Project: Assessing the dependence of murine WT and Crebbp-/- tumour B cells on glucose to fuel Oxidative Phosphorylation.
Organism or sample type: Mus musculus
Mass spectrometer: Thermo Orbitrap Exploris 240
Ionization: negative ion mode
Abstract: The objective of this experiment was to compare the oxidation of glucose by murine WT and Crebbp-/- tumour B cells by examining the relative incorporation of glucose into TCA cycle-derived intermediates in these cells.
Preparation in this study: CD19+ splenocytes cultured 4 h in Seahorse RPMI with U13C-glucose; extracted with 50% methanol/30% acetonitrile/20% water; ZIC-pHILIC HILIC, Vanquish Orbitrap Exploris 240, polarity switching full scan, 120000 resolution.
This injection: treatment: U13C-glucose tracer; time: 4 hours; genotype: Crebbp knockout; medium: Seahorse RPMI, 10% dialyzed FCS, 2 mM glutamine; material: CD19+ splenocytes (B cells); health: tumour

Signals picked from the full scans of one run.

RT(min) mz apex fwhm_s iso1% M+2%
12.22 194.906 6.2e6 4 - -
12.22 195.906 1.0e6 4 9 -
12.22 272.883 9.6e5 4 - -
12.32 94.981 2.2e6 6 - -
12.32 191.020 1.5e6 6 - -
12.32 96.970 1.2e6 6 - -
12.32 172.958 8.3e5 6 - -
12.34 166.054 1.8e6 9 - -
12.42 166.054 1.8e6 7 - -
12.44 172.958 9.1e5 9 - -
12.47 194.906 6.2e6 7 - -
12.47 94.981 2.2e6 14 1 -
12.47 195.906 1.0e6 4 - -
12.52 163.062 1.0e6 62 - -
12.58 173.104 1.9e6 12 7 -
12.60 172.958 1.0e6 28 - -
12.60 191.020 1.0e6 10 - -
12.61 94.981 2.3e6 5 - -
12.68 191.020 9.4e5 7 - -
12.73 94.981 2.3e6 16 - -
12.81 94.981 2.1e6 5 - -
12.82 191.020 8.8e5 14 - -
12.90 94.981 2.2e6 9 - -
12.93 194.906 5.0e6 4 - -
12.93 94.981 2.1e6 4 - -
12.95 166.054 1.8e6 31 - -
13.02 94.981 2.1e6 5 - -
13.14 94.981 2.1e6 16 - -
13.18 194.906 6.6e6 4 - -
13.18 195.906 1.1e6 5 10 -
13.24 172.958 9.2e5 11 - -
13.29 166.054 1.8e6 14 - -
13.42 94.981 2.1e6 3 - -
13.42 166.054 1.7e6 5 - -
13.42 172.958 8.7e5 6 - -
13.47 94.981 2.2e6 13 - -
13.52 194.906 3.5e6 4 - -
13.52 163.062 9.7e5 53 - -
13.63 166.054 1.8e6 14 - -
13.73 166.054 1.7e6 4 - -
